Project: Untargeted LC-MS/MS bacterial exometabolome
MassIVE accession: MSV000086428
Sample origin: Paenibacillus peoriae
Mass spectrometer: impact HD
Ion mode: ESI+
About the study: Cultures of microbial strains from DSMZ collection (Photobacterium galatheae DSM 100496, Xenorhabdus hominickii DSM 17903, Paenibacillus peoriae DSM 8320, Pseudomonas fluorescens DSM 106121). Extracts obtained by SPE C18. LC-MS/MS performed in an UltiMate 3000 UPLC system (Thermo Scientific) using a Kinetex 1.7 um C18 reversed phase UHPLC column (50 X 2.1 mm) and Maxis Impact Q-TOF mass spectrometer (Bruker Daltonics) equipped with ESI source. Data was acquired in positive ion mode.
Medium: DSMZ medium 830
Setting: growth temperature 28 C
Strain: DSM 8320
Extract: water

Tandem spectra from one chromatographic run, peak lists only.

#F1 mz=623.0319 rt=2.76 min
289.928: 4 | 331.939: 8 | 351.947: 5 | 353.943: 4 | 393.960: 13 | 413.966: 9 | 415.963: 10 | 455.980: 13 | 457.975: 5 | 475.987: 17 | 477.983: 24 | 540.003: 78 | 541.003: 9 | 558.014: 27 | 559.020: 4 | 623.032: 100

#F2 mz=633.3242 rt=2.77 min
83.997: 12 | 86.049: 14 | 101.028: 35 | 120.041: 36 | 129.064: 8 | 148.026: 17 | 181.068: 14 | 209.067: 14 | 233.142: 54 | 234.144: 10 | 242.127: 10 | 245.091: 100 | 246.092: 8 | 261.139: 34 | 355.150: 36 | 356.143: 8 | 373.161: 9 | 389.208: 33

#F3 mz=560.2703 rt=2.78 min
70.014: 15 | 86.050: 19 | 120.040: 21 | 132.064: 15 | 141.066: 23 | 169.066: 36 | 171.081: 9 | 173.098: 14 | 185.135: 20 | 201.096: 16 | 213.136: 19 | 217.105: 10 | 229.095: 11 | 229.131: 9 | 245.093: 100 | 246.097: 11 | 315.133: 13 | 316.151: 9

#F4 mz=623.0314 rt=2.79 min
289.926: 6 | 331.940: 10 | 351.949: 5 | 353.942: 5 | 373.955: 4 | 393.961: 15 | 395.956: 4 | 413.968: 10 | 415.963: 14 | 455.980: 14 | 457.976: 5 | 475.988: 19 | 477.985: 36 | 478.982: 4 | 540.003: 80 | 541.005: 10 | 558.015: 28 | 623.032: 100

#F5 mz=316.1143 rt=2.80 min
83.997: 9 | 98.932: 12 | 104.991: 37 | 116.945: 14 | 125.033: 9 | 130.028: 25 | 132.044: 22 | 144.045: 11 | 146.026: 43 | 149.025: 100 | 150.028: 9 | 159.059: 33 | 170.029: 18 | 188.042: 91 | 194.971: 17 | 212.984: 10 | 225.080: 10 | 270.106: 11

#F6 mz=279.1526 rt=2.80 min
86.050: 19 | 98.931: 33 | 103.013: 5 | 110.028: 5 | 116.946: 23 | 117.035: 3 | 120.042: 100 | 121.044: 6 | 134.959: 26 | 148.990: 5 | 152.975: 15 | 166.054: 8 | 176.958: 5 | 191.059: 4 | 194.973: 14 | 212.986: 9 | 214.999: 4 | 218.084: 5

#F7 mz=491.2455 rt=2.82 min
70.014: 15 | 72.030: 5 | 102.012: 7 | 120.041: 3 | 166.055: 6 | 181.068: 6 | 201.097: 19 | 209.067: 7 | 229.096: 8 | 263.119: 100 | 264.123: 13

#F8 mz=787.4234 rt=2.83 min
181.070: 15 | 199.080: 21 | 212.079: 23 | 215.114: 12 | 294.163: 22 | 312.175: 16 | 327.153: 42 | 347.182: 11 | 350.125: 12 | 423.215: 11 | 426.227: 17 | 441.226: 10 | 527.281: 13 | 528.269: 11 | 536.301: 12 | 545.291: 100 | 546.293: 37 | 787.425: 13

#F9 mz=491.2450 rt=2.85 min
70.013: 19 | 72.030: 5 | 86.051: 4 | 102.011: 3 | 116.030: 5 | 120.042: 8 | 136.038: 14 | 166.055: 8 | 181.068: 10 | 185.138: 5 | 201.097: 25 | 209.067: 7 | 211.118: 4 | 229.094: 6 | 263.120: 100 | 264.123: 20 | 279.117: 4 | 378.115: 5

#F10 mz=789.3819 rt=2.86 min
120.041: 6 | 184.080: 6 | 199.081: 6 | 212.078: 60 | 213.078: 7 | 230.092: 6 | 310.125: 6 | 327.152: 100 | 328.154: 21 | 332.110: 8 | 350.123: 31 | 351.125: 7 | 435.215: 9 | 463.212: 7 | 545.292: 13 | 546.291: 6 | 674.322: 5 | 789.383: 9

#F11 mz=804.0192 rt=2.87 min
101.029: 23 | 110.031: 31 | 116.029: 17 | 120.041: 48 | 165.071: 78 | 253.109: 40 | 257.104: 16 | 259.088: 22 | 276.117: 81 | 277.119: 21 | 328.122: 18 | 345.143: 16 | 428.209: 100 | 474.186: 22 | 585.221: 18 | 701.224: 18 | 737.396: 20 | 804.017: 34

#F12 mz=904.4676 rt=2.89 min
215.115: 30 | 244.071: 19 | 310.198: 38 | 316.136: 20 | 330.152: 22 | 429.225: 39 | 429.261: 34 | 476.194: 19 | 512.267: 26 | 526.285: 39 | 530.278: 24 | 544.297: 46 | 545.300: 22 | 625.353: 30 | 643.367: 49 | 644.368: 21 | 772.409: 24 | 904.470: 100

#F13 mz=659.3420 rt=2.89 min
70.014: 5 | 169.065: 3 | 217.109: 19 | 245.092: 100 | 246.096: 11 | 268.147: 9 | 387.232: 4 | 392.170: 6 | 415.227: 5 | 489.228: 18 | 490.235: 5

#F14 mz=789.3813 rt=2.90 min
120.043: 8 | 167.051: 10 | 184.077: 9 | 201.097: 11 | 212.078: 55 | 217.097: 9 | 230.085: 9 | 256.064: 11 | 327.152: 100 | 328.152: 11 | 332.110: 12 | 333.113: 10 | 350.121: 30 | 351.128: 9 | 417.143: 10 | 435.221: 17 | 463.210: 9 | 545.286: 9

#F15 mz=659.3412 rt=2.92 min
70.014: 7 | 120.042: 4 | 169.066: 3 | 171.082: 5 | 217.110: 22 | 218.112: 4 | 245.092: 100 | 246.096: 15 | 268.147: 12 | 387.231: 4 | 392.173: 6 | 415.226: 4 | 489.229: 17 | 490.233: 4 | 560.270: 3

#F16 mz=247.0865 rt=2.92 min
115.012: 8 | 118.025: 29 | 130.027: 40 | 131.033: 7 | 132.044: 37 | 142.031: 19 | 143.037: 13 | 144.046: 24 | 146.026: 79 | 147.027: 6 | 159.060: 100 | 160.045: 14 | 160.062: 19 | 170.030: 29 | 186.901: 5 | 188.043: 52 | 189.044: 7 | 201.075: 6

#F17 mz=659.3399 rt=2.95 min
70.014: 7 | 120.042: 3 | 169.066: 4 | 171.081: 5 | 217.109: 28 | 227.080: 3 | 245.092: 100 | 246.095: 12 | 268.148: 9 | 387.230: 4 | 392.169: 9 | 415.224: 4 | 489.230: 18

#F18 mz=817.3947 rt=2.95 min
120.042: 23 | 212.078: 28 | 332.112: 24 | 350.123: 100 | 351.127: 16 | 352.139: 7 | 435.219: 34 | 436.220: 8 | 463.210: 26 | 464.216: 12 | 480.730: 7 | 481.229: 8 | 586.284: 25 | 586.785: 16 | 587.284: 7 | 750.331: 9 | 751.327: 8 | 817.394: 13

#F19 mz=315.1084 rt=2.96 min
98.930: 14 | 104.991: 44 | 110.030: 13 | 116.945: 9 | 120.039: 8 | 134.960: 9 | 149.026: 100 | 150.029: 12 | 156.043: 12 | 170.124: 28 | 171.126: 6 | 176.962: 7 | 194.973: 27 | 212.985: 17 | 215.001: 7 | 215.964: 5 | 235.098: 5 | 292.971: 5

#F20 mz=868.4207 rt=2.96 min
129.066: 9 | 201.097: 13 | 212.076: 20 | 313.138: 15 | 332.110: 27 | 350.122: 100 | 351.130: 12 | 435.216: 41 | 463.214: 25 | 464.218: 9 | 517.235: 45 | 518.248: 11 | 636.804: 20 | 637.302: 14 | 637.809: 14 | 662.281: 9 | 851.377: 11 | 868.411: 33

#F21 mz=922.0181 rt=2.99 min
215.112: 2 | 216.075: 3 | 217.062: 3 | 234.086: 6 | 324.140: 3 | 330.160: 2 | 409.238: 2 | 435.220: 2 | 437.227: 3 | 486.253: 2 | 558.233: 2 | 670.345: 12 | 671.342: 5 | 752.354: 3 | 766.391: 3 | 822.339: 2 | 865.454: 3 | 922.017: 100

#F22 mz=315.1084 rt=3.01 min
98.931: 14 | 104.991: 42 | 105.994: 3 | 110.030: 10 | 116.946: 10 | 134.960: 9 | 149.026: 100 | 150.028: 5 | 152.973: 7 | 156.106: 5 | 157.048: 4 | 170.125: 9 | 172.104: 4 | 176.960: 10 | 194.973: 16 | 212.983: 11 | 215.000: 4 | 235.093: 3

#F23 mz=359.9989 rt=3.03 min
86.049: 6 | 104.991: 12 | 105.993: 4 | 128.033: 28 | 140.034: 14 | 163.043: 22 | 164.044: 3 | 182.089: 12 | 196.106: 14 | 200.101: 27 | 201.101: 5 | 214.118: 100 | 215.124: 12 | 274.953: 3 | 292.968: 9

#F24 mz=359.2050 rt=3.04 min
86.046: 7 | 104.991: 25 | 110.022: 7 | 128.033: 73 | 129.036: 5 | 129.066: 7 | 136.077: 6 | 140.034: 34 | 154.054: 10 | 163.044: 31 | 182.089: 31 | 196.107: 22 | 200.102: 73 | 201.107: 7 | 214.118: 100 | 215.122: 16 | 292.967: 8 | 359.204: 6

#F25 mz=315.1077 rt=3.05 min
98.932: 18 | 104.991: 52 | 110.029: 10 | 116.945: 10 | 134.960: 9 | 149.026: 100 | 150.030: 6 | 152.973: 6 | 156.044: 5 | 156.107: 24 | 176.959: 7 | 194.973: 19 | 195.977: 5 | 212.987: 17 | 214.996: 5 | 215.959: 5 | 235.092: 6 | 292.967: 7

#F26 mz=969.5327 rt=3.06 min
228.111: 11 | 284.108: 24 | 327.191: 12 | 369.207: 10 | 397.201: 29 | 398.208: 11 | 496.277: 31 | 593.287: 11 | 610.318: 19 | 624.328: 7 | 643.332: 100 | 644.334: 28 | 645.305: 7 | 723.408: 33 | 724.410: 12 | 742.396: 8 | 822.473: 9 | 969.530: 45

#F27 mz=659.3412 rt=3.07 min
70.014: 8 | 120.041: 17 | 141.067: 20 | 169.067: 43 | 199.081: 17 | 217.108: 8 | 227.079: 39 | 229.096: 9 | 245.101: 6 | 247.106: 8 | 298.140: 6 | 316.148: 11 | 344.169: 100 | 345.174: 16 | 491.246: 16 | 492.242: 6 | 542.258: 6 | 659.343: 36

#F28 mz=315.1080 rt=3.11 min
98.931: 19 | 104.991: 43 | 110.028: 5 | 116.946: 11 | 134.960: 6 | 149.026: 100 | 150.027: 7 | 152.971: 3 | 156.105: 6 | 169.997: 9 | 172.104: 13 | 176.962: 5 | 194.973: 23 | 196.987: 5 | 212.986: 11 | 235.096: 4 | 254.984: 3 | 292.967: 7

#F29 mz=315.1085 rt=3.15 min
98.931: 17 | 104.990: 44 | 105.993: 5 | 110.030: 14 | 116.944: 11 | 120.041: 3 | 129.065: 3 | 134.960: 12 | 149.025: 100 | 150.029: 10 | 152.973: 8 | 158.088: 4 | 176.959: 5 | 194.972: 17 | 212.986: 11 | 214.997: 4 | 235.096: 4 | 292.970: 5

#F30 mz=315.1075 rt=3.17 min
98.931: 13 | 104.990: 34 | 105.995: 4 | 110.028: 10 | 116.946: 8 | 134.959: 7 | 149.026: 100 | 150.030: 13 | 152.973: 4 | 156.047: 5 | 176.960: 9 | 194.974: 18 | 212.986: 10 | 214.998: 6 | 235.100: 4
